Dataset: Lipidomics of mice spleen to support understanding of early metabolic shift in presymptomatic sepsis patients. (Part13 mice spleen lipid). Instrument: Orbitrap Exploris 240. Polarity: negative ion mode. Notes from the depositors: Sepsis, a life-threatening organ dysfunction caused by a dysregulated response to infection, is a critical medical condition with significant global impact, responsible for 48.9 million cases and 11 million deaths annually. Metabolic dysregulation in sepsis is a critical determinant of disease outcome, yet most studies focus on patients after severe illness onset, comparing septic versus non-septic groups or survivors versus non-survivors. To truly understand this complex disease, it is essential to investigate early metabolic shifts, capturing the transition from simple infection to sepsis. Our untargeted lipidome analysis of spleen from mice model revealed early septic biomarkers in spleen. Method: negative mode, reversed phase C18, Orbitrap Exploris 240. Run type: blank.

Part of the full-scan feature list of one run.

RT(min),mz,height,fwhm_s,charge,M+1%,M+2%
5.75,848.040,3.9e4,9,-,-,-
5.75,291.884,3.3e4,23,-,-,-
5.75,238.875,2.4e4,3,-,-,-
5.76,827.982,4.8e4,11,1,58,-
5.76,603.809,3.5e4,9,-,-,-
5.76,851.038,2.7e4,7,-,-,-
5.76,634.761,2.4e4,4,-,-,-
5.76,211.949,2.3e4,18,-,-,-
5.77,515.115,2.6e4,18,-,-,-
5.78,842.007,5.4e4,10,-,-,-
5.78,849.042,3.6e4,10,-,-,-
5.79,576.174,2.9e4,7,-,-,-
5.79,309.174,2.4e4,35,-,-,-
5.79,275.879,2.4e4,7,-,-,-
5.79,214.783,2.3e4,8,-,-,-
5.80,850.038,3.8e4,10,-,-,-
5.80,342.825,2.8e4,21,-,-,-
5.80,566.773,2.8e4,10,-,-,-
5.81,513.169,2.8e4,13,-,-,-
5.83,651.104,3.2e4,5,-,-,-
5.83,213.870,2.8e4,54,-,-,-
5.83,491.830,2.3e4,11,-,-,-
5.85,656.160,2.7e4,7,-,-,-
5.86,508.816,2.8e4,13,-,-,-
5.86,968.102,2.8e4,9,-,-,-
5.86,307.856,2.4e4,28,-,-,-
5.86,238.932,2.3e4,9,-,-,-
5.87,315.075,3.6e4,22,-,-,-
5.87,201.822,2.6e4,12,-,-,-
5.89,393.171,2.4e4,43,-,-,-
5.90,243.947,2.6e4,31,-,-,-
5.90,281.854,2.5e4,30,-,-,-
5.91,587.837,2.9e4,13,-,-,-
5.91,818.067,2.4e4,5,-,-,-
5.92,660.825,3.1e4,17,-,-,-
5.92,565.281,2.6e4,43,-,-,-
5.92,564.829,2.5e4,19,-,-,-
5.94,521.845,3.3e4,13,-,-,-
5.94,410.898,2.3e4,7,-,-,-
5.95,680.757,2.9e4,17,-,-,-
5.95,342.825,2.6e4,3,-,-,-
5.95,511.962,2.6e4,11,-,-,-
5.95,306.859,2.4e4,7,-,-,-
5.95,241.883,2.4e4,40,-,-,-
5.96,448.100,2.4e4,11,-,-,-
5.97,748.744,2.9e4,7,-,-,-
5.98,635.760,2.9e4,11,-,-,-
5.98,354.913,2.5e4,35,-,-,-
5.98,528.863,2.3e4,13,-,-,-
5.99,541.839,3.5e4,140,-,-,-
5.99,808.037,2.5e4,11,-,-,-
5.99,573.789,2.4e4,6,-,-,-
5.99,361.889,2.4e4,17,-,-,-
5.99,251.787,2.3e4,10,-,-,-
6.00,504.803,2.5e4,9,-,-,-
6.01,306.919,3.0e4,46,-,-,-
6.02,290.934,5.3e4,15,-,-,-
6.02,223.899,3.1e4,34,-,-,-
6.02,736.016,2.8e4,8,-,-,-
6.04,439.888,2.9e4,15,-,-,-
6.04,651.104,2.5e4,9,-,-,-
6.04,275.879,2.4e4,5,-,-,-
6.05,506.132,2.5e4,11,-,-,-
6.05,503.066,2.2e4,19,-,-,-
6.07,367.906,2.7e4,9,-,-,-
6.07,551.800,2.5e4,36,-,-,-
6.08,362.940,2.8e4,34,-,-,-
6.08,212.947,2.6e4,20,-,-,-
6.08,210.884,2.3e4,5,-,-,-
6.09,634.761,2.7e4,29,-,-,-
6.09,576.174,2.5e4,17,-,-,-
6.10,661.998,3.0e4,5,-,-,-
6.10,309.895,2.8e4,19,-,-,-
6.10,254.924,2.3e4,21,-,-,-
6.10,566.145,2.3e4,10,-,-,-
6.11,450.845,2.7e4,20,-,-,-
6.11,520.833,2.4e4,11,-,-,-
6.11,320.875,2.4e4,38,-,-,-
6.11,631.817,2.3e4,5,-,-,-
6.12,810.035,3.0e4,17,-,-,-
6.12,381.859,3.0e4,21,-,-,-
6.13,492.831,3.7e4,46,-,-,-
6.13,323.997,3.1e4,101,-,-,-
6.13,680.755,2.3e4,10,-,-,-
6.14,514.833,2.7e4,21,-,-,-
6.14,223.848,2.6e4,41,-,-,-
6.14,582.817,2.4e4,13,-,-,-
6.16,308.936,3.1e4,60,-,-,-
6.16,732.177,2.4e4,4,-,-,-
6.17,617.226,3.0e4,35,-,-,-
6.17,755.761,2.5e4,21,-,-,-
6.18,981.079,3.7e4,7,-,-,-
6.18,811.035,2.7e4,5,-,-,-
6.18,222.028,2.5e4,17,-,-,-
6.19,976.133,4.9e4,7,1,88,-
6.19,387.097,3.1e4,12,-,-,-
6.19,436.877,2.9e4,10,-,-,-
6.19,598.006,2.5e4,10,-,-,-
6.19,869.185,2.4e4,9,-,-,-
6.20,979.081,3.3e4,5,-,-,-
6.20,659.999,2.6e4,22,-,-,-
6.21,225.025,2.9e4,24,-,-,-
6.21,621.788,2.5e4,13,-,-,-
6.21,509.116,2.4e4,5,-,-,-
6.22,993.052,3.8e4,7,-,-,-
6.22,521.991,3.3e4,40,-,-,-
6.22,448.100,2.7e4,8,-,-,-
6.22,712.775,2.5e4,9,-,-,-
6.23,216.781,2.3e4,11,-,-,-
6.24,722.795,3.5e4,20,-,-,-
6.24,393.171,3.5e4,6,-,-,-
6.25,588.820,3.3e4,3,-,-,-
6.25,566.145,2.7e4,5,-,-,-
6.27,238.872,2.4e4,16,-,-,-
6.28,460.875,2.9e4,7,-,-,-
6.29,631.818,3.8e4,19,-,-,-
6.29,564.148,2.7e4,7,-,-,-
6.29,712.838,2.6e4,13,-,-,-
6.31,379.156,2.9e4,18,-,-,-
6.31,390.873,2.3e4,21,-,-,-
6.31,504.803,2.3e4,5,-,-,-
6.32,661.997,2.4e4,4,-,-,-
6.32,312.856,2.4e4,21,-,-,-
6.32,208.936,2.3e4,40,-,-,-
6.33,506.132,2.5e4,11,-,-,-
6.33,304.940,2.4e4,24,-,-,-
6.33,565.281,2.4e4,8,-,-,-
6.34,238.932,2.6e4,29,-,-,-
6.34,491.830,2.4e4,17,-,-,-
6.34,281.950,2.3e4,34,-,-,-
6.34,243.947,2.3e4,35,-,-,-
6.35,246.853,2.4e4,7,-,-,-
6.35,589.833,2.3e4,17,-,-,-
6.37,432.857,2.5e4,8,-,-,-
6.38,212.929,2.6e4,11,-,-,-
6.38,748.745,2.4e4,7,-,-,-
6.38,712.775,2.3e4,9,-,-,-
6.39,393.171,2.9e4,10,-,-,-
6.39,213.870,2.6e4,13,-,-,-
6.39,254.917,2.5e4,16,-,-,-
6.40,576.174,2.9e4,14,-,-,-
6.40,450.844,2.9e4,14,-,-,-
6.40,564.148,2.5e4,12,-,-,-
6.41,420.068,3.0e4,23,-,-,-
6.41,821.064,2.9e4,15,-,-,-
6.41,755.760,2.6e4,13,-,-,-
6.41,508.816,2.4e4,10,-,-,-
6.42,248.850,2.4e4,20,-,-,-
6.43,299.919,2.5e4,5,-,-,-
6.43,250.980,2.5e4,20,-,-,-
6.44,810.035,4.4e4,11,-,-,-
6.44,687.774,3.7e4,31,-,-,-
6.44,318.851,2.4e4,5,-,-,-
6.45,211.949,2.7e4,8,-,-,-
6.46,585.981,3.6e4,102,-,-,-
6.46,671.796,2.5e4,16,-,-,-
6.46,541.839,2.4e4,3,-,-,-
6.48,819.067,4.1e4,34,-,-,-
6.48,809.037,2.7e4,17,-,-,-
6.48,661.997,2.5e4,11,-,-,-
6.49,800.141,3.4e4,20,1,60,-
6.49,634.761,3.0e4,17,-,-,-
6.49,690.842,2.4e4,5,-,-,-
6.50,577.085,3.5e4,35,-,-,-
6.50,343.909,3.2e4,15,-,-,-
6.50,693.791,2.4e4,6,-,-,-
6.51,257.768,2.6e4,40,-,-,-
6.53,203.060,2.4e4,11,-,-,-
6.53,320.876,2.3e4,5,-,-,-
6.53,234.912,2.2e4,45,-,-,-
6.55,820.064,4.7e4,21,-,-,-
6.55,811.035,3.3e4,8,-,-,-
6.55,381.859,2.8e4,14,-,-,-
6.55,227.493,2.5e4,17,-,-,-
6.55,299.919,2.3e4,10,-,-,-
6.55,400.783,2.3e4,6,-,-,-
6.58,492.830,2.9e4,6,-,-,-
6.59,799.141,4.6e4,25,-,-,-
6.59,808.037,3.5e4,42,-,-,-
6.59,712.837,3.0e4,9,-,-,-
6.59,328.880,2.7e4,11,-,-,-
6.59,702.748,2.3e4,7,-,-,-
6.60,595.121,5.2e4,13,-,-,-
6.60,748.743,3.0e4,9,-,-,-
6.60,280.905,2.8e4,36,-,-,-
6.60,305.900,2.8e4,16,-,-,-
6.60,458.129,2.8e4,5,-,-,-
6.60,257.955,2.6e4,17,-,-,-
6.61,577.243,3.7e4,7,-,-,-
6.61,513.169,3.4e4,37,-,-,-
6.61,291.200,3.4e4,19,-,-,-
6.61,587.978,3.2e4,59,-,-,-
6.61,722.795,3.0e4,5,-,-,-
6.61,395.908,2.9e4,54,-,-,-
6.61,448.100,2.6e4,44,-,-,-
6.62,870.504,5.3e4,8,1,59,-
6.62,938.490,4.7e4,6,-,-,-
6.62,265.887,3.8e4,16,-,-,-
6.62,326.904,3.4e4,21,-,-,-
6.62,774.808,3.3e4,75,-,-,-
6.62,309.895,3.0e4,21,-,-,-
6.62,462.116,2.7e4,25,-,-,-
6.62,683.172,2.6e4,9,-,-,-
6.62,405.863,2.3e4,7,-,-,-
6.63,809.536,5.0e4,7,-,-,-
6.63,628.806,3.8e4,26,-,-,-
6.63,551.799,3.6e4,9,-,-,-
6.63,514.893,3.5e4,40,-,-,-
6.63,839.463,3.5e4,5,-,-,-
6.63,876.520,3.3e4,5,-,-,-
6.63,514.834,3.1e4,10,-,-,-
6.63,320.875,2.8e4,20,-,-,-
6.63,227.495,2.6e4,16,-,-,-
6.63,214.783,2.4e4,11,-,-,-
6.63,544.185,2.4e4,17,-,-,-
6.63,525.867,2.4e4,30,-,-,-
6.63,281.854,2.3e4,8,-,-,-
6.64,598.373,4.4e4,5,-,-,-
6.64,506.132,2.7e4,36,-,-,-
6.64,631.818,2.6e4,31,-,-,-
6.64,458.861,2.5e4,50,-,-,-
6.65,551.237,5.0e4,7,-,-,-
6.65,491.359,4.9e4,8,-,-,-
6.65,281.950,2.6e4,15,-,-,-
6.65,222.028,2.4e4,14,-,-,-
6.65,307.856,2.3e4,6,-,-,-
6.66,443.831,2.5e4,25,-,-,-
6.66,293.884,2.4e4,27,-,-,-
6.66,823.747,2.4e4,3,-,-,-
6.67,296.882,4.3e4,19,-,-,-
6.67,241.882,2.9e4,30,-,-,-
6.67,417.078,2.6e4,31,-,-,-
6.69,309.174,2.9e4,24,-,-,-
6.69,272.959,2.9e4,77,-,-,-
6.70,441.892,2.3e4,8,-,-,-
6.71,878.215,3.7e4,4,-,-,-
6.71,238.874,3.4e4,19,-,-,-
6.71,587.837,2.5e4,5,-,-,-
6.71,356.911,2.3e4,3,-,-,-
6.72,660.000,2.3e4,8,-,-,-
6.72,436.816,2.3e4,16,-,-,-
6.73,768.791,3.7e4,16,-,-,-
6.73,323.997,3.6e4,44,-,-,-
6.73,203.060,2.8e4,6,-,-,-
6.73,836.779,2.7e4,15,-,-,-
6.73,234.912,2.5e4,8,-,-,-
6.74,329.085,2.7e4,10,-,-,-
6.76,566.835,3.6e4,27,-,-,-
6.76,454.135,2.4e4,17,-,-,-
6.76,246.892,2.3e4,4,-,-,-
6.77,446.846,4.3e4,11,-,-,-
6.77,712.774,3.1e4,17,-,-,-
6.77,211.949,3.0e4,13,-,-,-
6.77,253.827,2.3e4,6,-,-,-
6.79,462.879,2.6e4,7,-,-,-
6.79,450.844,2.6e4,28,-,-,-
6.79,774.808,2.4e4,19,-,-,-
6.80,569.846,2.6e4,16,-,-,-
6.81,306.919,3.6e4,21,-,-,-
6.81,712.838,2.9e4,7,-,-,-
6.81,660.824,2.6e4,22,-,-,-
6.81,328.881,2.4e4,11,-,-,-
6.83,227.796,4.5e4,15,-,-,-
6.83,603.810,3.1e4,21,-,-,-
6.83,331.979,2.5e4,9,-,-,-
6.83,384.160,2.3e4,3,-,-,-
6.83,445.109,2.3e4,15,-,-,-
6.84,644.788,4.0e4,11,-,-,-
6.84,656.160,2.6e4,9,-,-,-
6.84,500.141,2.3e4,17,-,-,-
6.84,244.849,2.3e4,28,-,-,-
6.85,420.068,3.5e4,19,-,-,-
6.85,393.171,2.3e4,10,-,-,-
6.86,565.281,3.0e4,15,-,-,-
6.86,576.175,2.7e4,13,-,-,-
6.86,462.879,2.3e4,5,-,-,-
6.87,212.929,2.4e4,15,-,-,-
6.87,504.803,2.3e4,7,-,-,-
6.89,693.791,3.0e4,35,-,-,-
6.89,492.831,2.5e4,25,-,-,-
6.89,367.907,2.3e4,25,-,-,-
6.89,261.775,2.3e4,17,-,-,-
6.92,696.794,3.1e4,18,-,-,-
6.95,817.730,2.2e4,5,-,-,-
6.97,436.877,2.8e4,17,-,-,-
6.97,686.773,2.7e4,10,-,-,-
6.97,299.919,2.5e4,15,-,-,-
6.97,223.848,2.3e4,12,-,-,-
6.98,359.871,3.0e4,20,-,-,-
6.98,308.936,2.5e4,35,-,-,-
6.98,305.900,2.4e4,19,-,-,-
6.98,517.833,2.3e4,13,-,-,-
7.01,262.857,3.7e4,9,-,-,-
7.01,221.852,2.4e4,21,-,-,-
7.01,210.884,2.3e4,12,-,-,-
7.02,805.195,4.0e4,42,-,-,-
7.02,223.899,3.6e4,44,-,-,-
7.02,514.164,3.5e4,28,-,-,-
7.02,248.850,2.9e4,44,-,-,-
7.03,912.595,5.2e4,10,-,-,-
7.03,513.169,2.3e4,40,-,-,-
7.04,781.630,4.0e4,9,-,-,-
7.04,213.870,3.6e4,32,-,-,-
7.04,250.981,3.6e4,32,-,-,-
7.04,503.066,2.7e4,11,-,-,-
7.05,712.773,2.4e4,15,-,-,-
7.05,525.866,2.3e4,17,-,-,-
7.05,370.002,2.3e4,9,-,-,-
7.06,980.583,3.7e4,8,-,-,-
7.06,225.025,3.2e4,27,-,-,-
7.06,634.822,3.2e4,13,-,-,-
7.06,240.903,2.7e4,13,-,-,-
7.06,577.085,2.6e4,11,-,-,-
7.07,772.609,3.8e4,7,-,-,-
7.07,551.799,3.4e4,17,-,-,-
7.07,564.829,2.7e4,24,-,-,-
7.07,272.959,2.5e4,68,-,-,-
7.07,238.875,2.3e4,5,-,-,-
7.08,361.889,3.2e4,56,-,-,-
7.08,223.848,2.7e4,11,-,-,-
7.08,447.972,2.4e4,5,-,-,-
7.10,818.066,3.3e4,7,-,-,-
7.10,621.788,2.9e4,9,-,-,-
7.10,573.789,2.7e4,63,-,-,-
7.11,309.895,2.5e4,10,-,-,-
7.11,229.881,2.3e4,5,-,-,-
7.12,354.913,3.4e4,46,-,-,-
7.12,466.160,2.6e4,5,-,-,-
7.12,671.797,2.4e4,4,-,-,-
7.13,879.213,3.2e4,19,-,-,-
7.13,384.875,2.9e4,47,-,-,-
7.13,227.495,2.7e4,29,-,-,-
7.13,566.146,2.6e4,9,-,-,-
7.13,458.861,2.3e4,7,-,-,-
7.14,508.816,3.2e4,15,-,-,-
7.14,454.134,2.4e4,13,-,-,-
7.15,201.822,2.5e4,17,-,-,-
7.17,362.940,3.2e4,27,-,-,-
7.17,367.906,2.7e4,20,-,-,-
7.17,696.795,2.2e4,9,-,-,-
7.18,319.889,2.9e4,17,-,-,-
7.18,790.783,2.5e4,20,-,-,-
7.19,898.087,4.6e4,7,1,56,-
7.19,359.871,3.4e4,8,-,-,-
7.19,896.089,3.1e4,5,1,87,-
7.19,680.756,2.8e4,32,-,-,-
7.21,460.876,3.5e4,34,-,-,-
7.21,722.795,3.2e4,34,-,-,-
7.21,631.817,2.6e4,23,-,-,-
7.21,223.899,2.4e4,16,-,-,-
7.22,866.043,3.8e4,6,1,67,-
7.23,262.857,3.0e4,46,-,-,-
7.23,387.097,2.4e4,41,-,-,-
7.24,582.881,2.5e4,7,-,-,-
7.25,280.825,3.7e4,17,-,-,-
7.25,520.833,2.9e4,11,-,-,-
7.26,868.041,3.1e4,7,-,-,-
7.27,716.779,3.0e4,7,-,-,-
7.28,277.821,3.2e4,5,-,-,-
7.28,280.905,2.9e4,23,-,-,-
7.28,566.774,2.4e4,7,-,-,-
7.28,390.873,2.4e4,28,-,-,-
7.29,336.931,2.4e4,12,-,-,-
7.29,342.824,2.4e4,80,-,-,-
7.30,234.761,4.5e4,68,-,-,-
7.30,712.774,2.9e4,8,-,-,-
7.30,280.941,2.4e4,11,-,-,-
7.30,748.743,2.3e4,9,-,-,-
7.32,281.950,3.5e4,27,-,-,-
7.32,491.830,2.4e4,7,-,-,-
7.32,447.972,2.3e4,6,-,-,-
7.32,441.892,2.3e4,7,-,-,-
7.33,411.881,2.3e4,12,-,-,-
7.35,634.822,2.8e4,15,-,-,-
7.35,212.929,2.7e4,44,-,-,-
7.36,230.766,4.1e4,40,-,-,-
7.36,608.331,2.8e4,21,-,-,-
7.37,241.883,2.4e4,38,-,-,-
7.38,722.795,3.2e4,13,-,-,-
7.38,257.955,3.2e4,6,-,-,-
7.38,331.979,2.3e4,22,-,-,-
7.38,305.899,2.3e4,39,-,-,-
7.39,525.866,3.5e4,53,-,-,-
7.39,774.745,3.0e4,14,-,-,-
7.39,225.025,2.6e4,9,-,-,-
7.39,379.156,2.5e4,9,-,-,-
7.40,232.840,2.3e4,5,-,-,-
7.43,213.870,2.9e4,42,-,-,-
7.43,505.802,2.9e4,53,-,-,-
7.43,246.965,2.3e4,23,-,-,-
7.44,660.824,3.1e4,56,-,-,-
7.44,309.174,2.5e4,31,-,-,-
7.45,878.216,4.0e4,11,-,-,-
7.45,774.808,3.6e4,54,-,-,-
7.45,595.122,3.3e4,28,-,-,-
7.45,395.908,3.2e4,19,-,-,-
7.45,381.859,2.6e4,56,-,-,-
7.45,479.800,2.6e4,13,-,-,-
7.45,634.761,2.5e4,46,-,-,-
7.45,706.759,2.4e4,17,-,-,-
